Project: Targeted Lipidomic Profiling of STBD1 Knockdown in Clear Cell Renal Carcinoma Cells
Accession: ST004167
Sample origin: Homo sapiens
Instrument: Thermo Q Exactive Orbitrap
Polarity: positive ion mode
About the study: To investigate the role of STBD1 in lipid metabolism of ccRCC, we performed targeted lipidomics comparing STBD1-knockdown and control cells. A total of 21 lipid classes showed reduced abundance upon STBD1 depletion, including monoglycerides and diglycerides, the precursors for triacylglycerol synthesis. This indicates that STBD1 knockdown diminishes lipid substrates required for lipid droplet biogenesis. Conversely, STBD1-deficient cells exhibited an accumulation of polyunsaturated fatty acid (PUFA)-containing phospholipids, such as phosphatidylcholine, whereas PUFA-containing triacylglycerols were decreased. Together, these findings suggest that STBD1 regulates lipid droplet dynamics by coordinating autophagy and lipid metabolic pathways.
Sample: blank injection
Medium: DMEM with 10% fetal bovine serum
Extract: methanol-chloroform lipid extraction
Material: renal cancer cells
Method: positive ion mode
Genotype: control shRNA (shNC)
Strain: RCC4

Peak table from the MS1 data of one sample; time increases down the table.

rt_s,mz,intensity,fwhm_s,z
704,877.6394,2.9e4,11,-
704,661.6140,2.2e4,13,-
704,1039.6300,2.2e4,10,-
704,880.6041,1.9e4,13,-
704,371.2431,1.9e4,49,-
706,339.2895,5.9e4,24,-
706,337.8496,4.1e4,6,-
706,906.6188,3.8e4,14,1
706,711.5162,2.2e4,6,-
706,893.6826,2.1e4,14,-
706,211.1329,1.9e4,59,-
707,842.6644,4.4e5,21,1
707,659.5017,2.2e5,8,1
707,820.6635,1.4e5,8,1
707,838.6304,1.2e5,18,1
707,638.5729,1.0e5,8,1
707,798.6821,6.4e4,5,-
707,552.5726,3.3e4,5,-
707,839.7007,2.3e4,8,-
707,826.6679,2.1e4,40,-
707,275.2007,1.7e4,11,-
709,864.6460,6.9e4,19,1
709,932.6327,1.9e4,8,-
709,601.5187,1.9e4,10,-
710,550.6295,2.3e5,8,1
710,794.6453,2.5e4,18,-
710,453.1679,2.1e4,21,-
712,974.7516,3.4e5,8,1
712,996.7333,3.0e5,8,1
712,637.6616,1.3e5,7,-
712,494.5297,1.9e4,8,-
714,642.5803,3.3e5,8,1
714,602.5879,1.3e5,8,-
714,620.5987,1.1e5,18,1
714,698.2557,6.5e4,7,-
714,699.2560,4.9e4,6,-
714,633.6663,4.0e4,7,-
714,656.5963,2.7e4,7,-
715,576.5719,2.6e5,8,1
715,594.5825,2.0e5,8,1
715,948.7354,1.8e5,8,1
715,970.7178,1.4e5,6,1
715,890.6235,1.1e5,6,1
715,651.5545,9.5e4,8,-
715,624.6290,6.1e4,6,-
715,669.5432,5.1e4,8,-
715,894.6311,4.9e4,8,-
715,681.6875,2.0e4,13,-
717,848.6379,4.1e5,8,1
717,630.6187,3.3e5,8,1
717,648.6292,2.1e5,8,1
717,900.6512,1.4e5,8,1
717,868.6801,8.8e4,20,1
717,748.5852,6.8e4,8,1
717,473.2651,5.7e4,13,1
717,762.6378,2.8e4,37,-
717,330.2640,2.3e4,101,-
717,681.4847,1.9e4,19,-
719,622.6139,1.2e5,8,-
719,677.5698,1.2e5,8,1
719,466.4985,1.1e5,6,-
719,874.6363,8.6e4,6,-
719,776.8086,3.0e4,59,-
719,745.5948,2.8e4,10,-
719,555.5911,2.2e4,11,-
719,633.5821,2.1e4,8,-
719,254.2478,1.8e4,64,-
720,774.6013,3.2e5,13,1
720,800.6178,2.6e5,11,1
720,669.6657,2.0e5,6,1
720,604.6032,1.7e5,8,1
720,822.6273,1.6e5,8,-
720,796.5830,9.6e4,10,1
720,864.6069,6.4e4,8,1
720,388.9078,3.2e4,43,2
720,782.6057,3.2e4,26,-
720,352.2462,2.7e4,161,-
720,241.1434,1.8e4,20,-
722,628.6034,3.8e5,6,1
722,646.6142,3.4e5,6,1
722,684.5694,7.6e4,8,-
722,818.5642,5.3e4,13,1
722,844.5808,4.6e4,11,1
722,721.5078,2.7e4,38,-
722,747.7346,1.8e4,6,-
723,687.6570,5.8e4,6,-
723,824.6199,4.5e4,10,1
723,858.6815,4.1e4,8,-
723,610.6141,3.3e4,6,-
725,642.5808,3.3e5,7,1
725,837.6828,2.1e5,13,1
725,982.7178,6.4e4,7,-
725,603.5916,5.6e4,7,-
725,905.6708,4.2e4,11,1
725,822.5979,4.1e4,12,1
725,808.6227,2.2e4,8,-
727,779.5120,2.1e5,8,1
729,789.6864,1.8e5,12,1
729,537.6092,3.4e4,7,-
729,675.5339,3.3e4,7,-
